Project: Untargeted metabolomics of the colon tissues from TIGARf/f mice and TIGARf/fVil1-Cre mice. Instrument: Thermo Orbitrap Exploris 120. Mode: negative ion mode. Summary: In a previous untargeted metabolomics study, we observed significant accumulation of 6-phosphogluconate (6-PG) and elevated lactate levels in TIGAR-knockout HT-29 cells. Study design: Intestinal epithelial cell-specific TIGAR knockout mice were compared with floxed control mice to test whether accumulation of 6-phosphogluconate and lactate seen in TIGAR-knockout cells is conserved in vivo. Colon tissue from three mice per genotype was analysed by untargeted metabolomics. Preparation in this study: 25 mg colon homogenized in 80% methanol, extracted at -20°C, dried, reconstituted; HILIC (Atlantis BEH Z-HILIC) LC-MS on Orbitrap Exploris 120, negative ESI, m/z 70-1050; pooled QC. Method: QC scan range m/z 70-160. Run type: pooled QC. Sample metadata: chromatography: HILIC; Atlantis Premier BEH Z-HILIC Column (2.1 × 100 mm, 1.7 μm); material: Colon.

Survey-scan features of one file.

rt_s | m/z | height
230 | 112.015 | 5.3e4
230 | 111.031 | 1.2e4
230 | 141.002 | 4.7e3
230 | 126.031 | 1.0e5
230 | 112.986 | 6.6e4
230 | 138.988 | 6.9e3
231 | 146.960 | 2.3e4
231 | 112.986 | 6.4e4
231 | 92.013 | 4.2e4
231 | 143.991 | 3.9e4
231 | 121.944 | 3.7e4
232 | 104.013 | 7.0e4
232 | 92.025 | 4.5e4
232 | 148.970 | 3.5e4
232 | 94.925 | 1.2e4
232 | 118.927 | 1.0e4
232 | 117.929 | 4.1e4
233 | 90.028 | 3.7e4
233 | 135.042 | 1.3e5
233 | 119.947 | 9.1e4
233 | 93.009 | 5.9e4
233 | 118.030 | 7.7e3
233 | 148.063 | 4.8e3
234 | 74.025 | 8.9e4
234 | 146.958 | 2.4e4
234 | 95.025 | 2.4e4
234 | 129.056 | 2.3e4
234 | 112.046 | 6.0e3
234 | 126.056 | 4.8e3
234 | 101.061 | 8.2e4
234 | 148.970 | 4.0e4
234 | 79.018 | 3.7e4
234 | 122.035 | 2.2e4
235 | 123.031 | 7.9e3
235 | 125.018 | 6.1e3
235 | 118.016 | 8.9e4
235 | 141.029 | 5.9e3
236 | 98.949 | 9.8e4
236 | 132.868 | 4.0e4
236 | 130.992 | 1.2e4
236 | 147.012 | 5.9e3
236 | 140.035 | 5.0e3
236 | 73.029 | 8.6e4
236 | 130.087 | 6.1e4
236 | 117.929 | 4.4e4
236 | 112.999 | 3.5e4
236 | 146.959 | 2.9e4
236 | 126.031 | 9.5e4
236 | 148.970 | 3.9e4
236 | 90.028 | 3.2e4
236 | 123.031 | 9.1e3
237 | 92.013 | 4.2e4
237 | 94.024 | 2.4e4
237 | 146.082 | 1.2e4
237 | 105.019 | 1.2e4
237 | 112.057 | 6.0e3
237 | 136.892 | 7.5e4
237 | 108.032 | 4.0e4
238 | 118.029 | 5.5e3
238 | 84.991 | 1.1e5
238 | 116.934 | 1.6e4
238 | 94.030 | 9.1e3
239 | 130.051 | 6.5e4
239 | 125.010 | 6.1e3
239 | 114.056 | 4.8e4
239 | 115.076 | 5.9e3
239 | 151.051 | 5.4e3
240 | 145.027 | 9.1e4
240 | 145.014 | 6.7e4
240 | 157.971 | 6.2e3
240 | 112.047 | 5.6e3
240 | 111.020 | 1.1e5
240 | 126.003 | 1.9e4
240 | 89.028 | 6.1e3
241 | 71.014 | 4.9e4
241 | 79.957 | 4.2e4
241 | 146.959 | 2.4e4
241 | 105.019 | 1.2e4
241 | 98.949 | 1.1e5
241 | 79.018 | 4.2e4
241 | 146.972 | 3.1e4
241 | 114.934 | 2.3e4
241 | 146.976 | 1.1e4
241 | 94.030 | 9.8e3
241 | 146.978 | 5.4e3
242 | 132.868 | 9.7e4
242 | 117.929 | 5.1e4
242 | 146.974 | 2.4e4
242 | 138.860 | 6.5e3
242 | 142.999 | 5.3e3
242 | 71.014 | 1.1e5
242 | 115.004 | 1.0e5
242 | 73.029 | 9.1e4
242 | 101.061 | 9.1e4
242 | 130.087 | 6.2e4
242 | 87.009 | 4.4e4
242 | 130.992 | 4.2e4
242 | 113.055 | 3.9e4
242 | 129.056 | 3.0e4
242 | 105.016 | 8.0e3
242 | 72.993 | 4.9e4
242 | 96.009 | 3.8e4
242 | 137.987 | 1.2e4
243 | 135.895 | 9.1e4
243 | 125.004 | 7.7e4
243 | 92.025 | 7.0e4
243 | 94.981 | 6.0e4
243 | 106.981 | 4.9e4
243 | 132.900 | 4.2e4
243 | 81.953 | 4.0e4
243 | 143.916 | 3.4e4
243 | 137.892 | 2.8e4
243 | 121.039 | 2.6e4
243 | 80.965 | 2.6e4
243 | 135.971 | 2.2e4
243 | 156.019 | 2.1e4
243 | 142.016 | 2.0e4
243 | 123.031 | 1.5e4
243 | 148.027 | 1.3e4
243 | 132.044 | 1.1e4
243 | 97.039 | 1.1e4
243 | 80.957 | 8.5e3
243 | 153.992 | 8.1e3
243 | 99.045 | 7.1e3
243 | 158.024 | 5.7e3
243 | 123.056 | 5.4e3
243 | 109.016 | 1.2e5
243 | 136.026 | 9.8e4
243 | 112.015 | 8.8e4
243 | 92.013 | 8.5e4
243 | 108.032 | 7.6e4
243 | 79.018 | 7.6e4
243 | 90.010 | 6.5e4
243 | 112.999 | 5.7e4
243 | 133.014 | 5.2e4
243 | 99.926 | 4.8e4
243 | 122.035 | 4.6e4
243 | 119.036 | 4.2e4
243 | 103.018 | 3.6e4
243 | 122.023 | 2.7e4
243 | 110.036 | 2.2e4
243 | 94.005 | 2.1e4
243 | 136.015 | 1.9e4
243 | 99.994 | 1.9e4
243 | 111.009 | 1.5e4
243 | 76.007 | 1.4e4
243 | 149.023 | 1.3e4
243 | 155.024 | 1.3e4
243 | 132.031 | 1.2e4
243 | 113.049 | 1.1e4
243 | 131.035 | 9.3e3
243 | 122.976 | 6.4e3
243 | 81.033 | 4.9e3
244 | 75.009 | 1.0e5
244 | 112.986 | 8.1e4
244 | 145.039 | 4.4e4
244 | 133.039 | 3.2e4
244 | 82.017 | 2.0e4
244 | 91.018 | 1.0e4
244 | 94.041 | 9.4e3
244 | 105.033 | 5.2e3
244 | 130.062 | 7.5e4
244 | 106.028 | 5.2e4
244 | 105.019 | 2.1e4
244 | 111.031 | 1.9e4
244 | 148.039 | 1.1e4
244 | 103.004 | 1.0e4
244 | 152.002 | 7.7e3
244 | 84.020 | 5.6e3
245 | 98.025 | 5.5e4
245 | 152.044 | 2.7e4
245 | 129.019 | 2.2e4
245 | 97.029 | 7.1e3
245 | 147.012 | 6.5e3
245 | 123.009 | 5.2e3
245 | 116.072 | 4.4e4
245 | 155.046 | 5.7e3
246 | 75.009 | 8.2e4
246 | 109.016 | 8.2e4
246 | 112.922 | 4.1e4
247 | 117.929 | 5.0e4
247 | 123.902 | 4.9e4
247 | 90.028 | 3.3e4
247 | 121.944 | 3.0e4
247 | 146.958 | 2.4e4
247 | 118.970 | 1.2e4
247 | 94.030 | 9.3e3
247 | 158.047 | 5.0e3
247 | 98.949 | 9.1e4
247 | 116.972 | 2.9e4
247 | 141.026 | 8.4e3
247 | 127.076 | 6.1e3
248 | 101.061 | 8.4e4
248 | 111.020 | 9.7e4
248 | 98.025 | 5.2e4
248 | 112.922 | 3.3e4
248 | 116.934 | 1.4e4
248 | 92.928 | 1.3e4
249 | 116.072 | 4.0e4
249 | 118.051 | 3.8e4
249 | 129.019 | 1.1e4
249 | 134.050 | 4.7e3
249 | 112.057 | 6.1e3
250 | 101.061 | 8.9e4
250 | 130.087 | 5.6e4
250 | 96.009 | 3.0e4
250 | 124.052 | 8.4e3
251 | 112.922 | 3.6e4
251 | 112.041 | 1.2e4
251 | 74.025 | 1.1e5
251 | 119.947 | 7.7e4
251 | 116.072 | 4.0e4
251 | 112.023 | 6.9e3
252 | 84.991 | 1.2e5
252 | 98.949 | 1.0e5
252 | 104.013 | 7.5e4
252 | 93.009 | 5.0e4
252 | 118.927 | 1.5e4
252 | 94.925 | 1.0e4
252 | 127.040 | 5.9e3
252 | 112.047 | 5.8e3
252 | 118.051 | 5.9e4
252 | 94.030 | 9.4e3
252 | 118.016 | 8.8e4
252 | 123.902 | 5.5e4
252 | 114.056 | 4.7e4
252 | 108.012 | 8.1e3
253 | 132.868 | 3.4e4
253 | 119.947 | 7.8e4
253 | 117.929 | 5.6e4
254 | 148.970 | 5.6e4
254 | 79.018 | 4.3e4
254 | 101.981 | 1.6e4
254 | 157.971 | 8.3e3
254 | 79.957 | 8.0e3
254 | 103.977 | 5.5e3
254 | 124.002 | 6.0e4
254 | 147.963 | 3.7e4
254 | 89.021 | 7.2e3
255 | 108.012 | 9.6e4
255 | 130.087 | 5.5e4
255 | 138.988 | 1.3e4
255 | 114.949 | 9.8e3
255 | 110.009 | 4.7e3
255 | 111.020 | 1.1e5
255 | 126.031 | 9.3e4
255 | 109.016 | 9.1e4
255 | 99.006 | 5.4e4
255 | 76.970 | 3.4e4
255 | 107.036 | 1.1e4
255 | 82.004 | 9.7e3
256 | 118.016 | 1.2e5
256 | 127.001 | 9.9e4
256 | 143.991 | 7.2e4
256 | 94.981 | 5.7e4
256 | 112.999 | 4.3e4
256 | 112.922 | 3.7e4
256 | 127.997 | 2.7e4
256 | 123.031 | 1.2e4
256 | 83.036 | 1.0e4
256 | 141.895 | 6.7e3
256 | 145.027 | 1.2e5
256 | 104.013 | 1.1e5
256 | 92.013 | 6.1e4
256 | 98.025 | 5.3e4
256 | 122.035 | 3.0e4
256 | 116.025 | 2.7e4
256 | 103.018 | 2.6e4
256 | 111.031 | 1.4e4
256 | 138.030 | 8.3e3
256 | 112.015 | 6.1e4
256 | 92.025 | 5.7e4
256 | 95.025 | 2.4e4
256 | 99.994 | 1.5e4
256 | 95.036 | 1.1e4
256 | 156.945 | 1.0e4
256 | 139.985 | 8.0e3
256 | 125.023 | 6.9e3
256 | 128.032 | 5.0e3
257 | 101.061 | 8.6e4
257 | 119.947 | 7.5e4
257 | 125.011 | 7.5e3
257 | 118.918 | 7.0e3
257 | 128.013 | 5.1e3
257 | 90.010 | 4.2e4
257 | 94.030 | 1.1e4
257 | 97.030 | 4.8e3
258 | 112.986 | 6.5e4
258 | 116.934 | 1.5e4
258 | 141.133 | 4.8e3
258 | 98.949 | 1.0e5
258 | 123.902 | 5.4e4
258 | 146.976 | 8.0e3
259 | 73.029 | 9.2e4
259 | 112.046 | 5.1e3
259 | 118.016 | 9.5e4
259 | 122.035 | 2.3e4
259 | 89.020 | 6.8e3
259 | 146.953 | 5.5e3
259 | 83.021 | 4.9e3
260 | 119.947 | 7.3e4
260 | 114.056 | 4.1e4
260 | 123.031 | 8.9e3
260 | 94.030 | 8.7e3
260 | 126.031 | 9.2e4
260 | 112.986 | 5.8e4
261 | 135.042 | 1.3e5
261 | 145.027 | 8.9e4
261 | 92.013 | 4.2e4
261 | 112.057 | 5.5e3
261 | 96.009 | 3.5e4
262 | 84.991 | 1.2e5
262 | 112.986 | 6.1e4
262 | 120.037 | 9.0e3
262 | 118.030 | 6.8e3
262 | 119.947 | 7.0e4
262 | 146.960 | 5.3e4
262 | 123.031 | 8.3e3
262 | 74.025 | 9.3e4
263 | 98.025 | 5.2e4
263 | 94.925 | 9.4e3
263 | 136.892 | 8.7e4
263 | 109.016 | 6.4e4
263 | 112.986 | 6.3e4
263 | 100.946 | 3.4e4
263 | 112.047 | 6.2e3
264 | 84.991 | 1.2e5
264 | 93.009 | 4.0e4
264 | 109.016 | 7.0e4
264 | 99.926 | 3.0e4
264 | 112.041 | 1.1e4
265 | 126.031 | 8.9e4
265 | 79.018 | 3.4e4
265 | 125.043 | 2.8e4
265 | 116.934 | 1.8e4
265 | 115.004 | 1.4e4
266 | 73.029 | 8.6e4
266 | 136.026 | 4.8e4
266 | 92.013 | 4.0e4
266 | 94.030 | 9.8e3
266 | 111.020 | 1.0e5
266 | 136.892 | 8.8e4
266 | 127.997 | 5.8e3
267 | 104.013 | 6.7e4
267 | 94.981 | 5.4e4
267 | 146.959 | 3.0e4
268 | 114.056 | 4.2e4
268 | 112.047 | 6.1e3
269 | 112.986 | 6.3e4
269 | 93.009 | 6.9e4
269 | 71.014 | 3.5e4
269 | 72.993 | 3.3e4
269 | 112.999 | 3.3e4
269 | 105.955 | 1.2e4
269 | 138.860 | 7.6e3
269 | 134.865 | 1.0e5
269 | 75.009 | 7.7e4
269 | 136.863 | 4.0e4
269 | 79.018 | 3.3e4
269 | 156.028 | 1.1e4
269 | 113.024 | 8.6e3
270 | 123.902 | 1.3e5
270 | 101.061 | 9.7e4
270 | 87.009 | 8.2e4
270 | 142.999 | 7.9e4
270 | 114.936 | 6.8e4
270 | 125.900 | 6.2e4
270 | 116.072 | 3.7e4
270 | 115.004 | 3.1e4
270 | 103.957 | 2.3e4
270 | 127.897 | 2.0e4
270 | 147.946 | 9.0e3
270 | 123.031 | 7.0e3
270 | 83.014 | 6.8e3
270 | 130.931 | 5.7e3
270 | 151.040 | 5.1e3
270 | 132.868 | 1.3e5
270 | 130.087 | 5.7e4
270 | 127.051 | 4.6e4
270 | 116.934 | 2.9e4
271 | 80.002 | 1.2e5
271 | 111.020 | 1.0e5
271 | 98.949 | 9.4e4
271 | 117.929 | 6.2e4
271 | 123.902 | 1.0e5
271 | 136.892 | 9.3e4
271 | 136.026 | 4.8e4
272 | 80.002 | 1.2e5
272 | 132.868 | 1.1e5
272 | 118.016 | 8.8e4
272 | 135.042 | 1.3e5
272 | 73.029 | 1.0e5
272 | 98.025 | 5.2e4
272 | 109.041 | 2.3e4
272 | 130.992 | 2.1e4
272 | 123.031 | 7.3e3
273 | 104.013 | 7.2e4
273 | 80.917 | 2.1e4
273 | 101.072 | 7.7e3
273 | 84.045 | 6.9e3
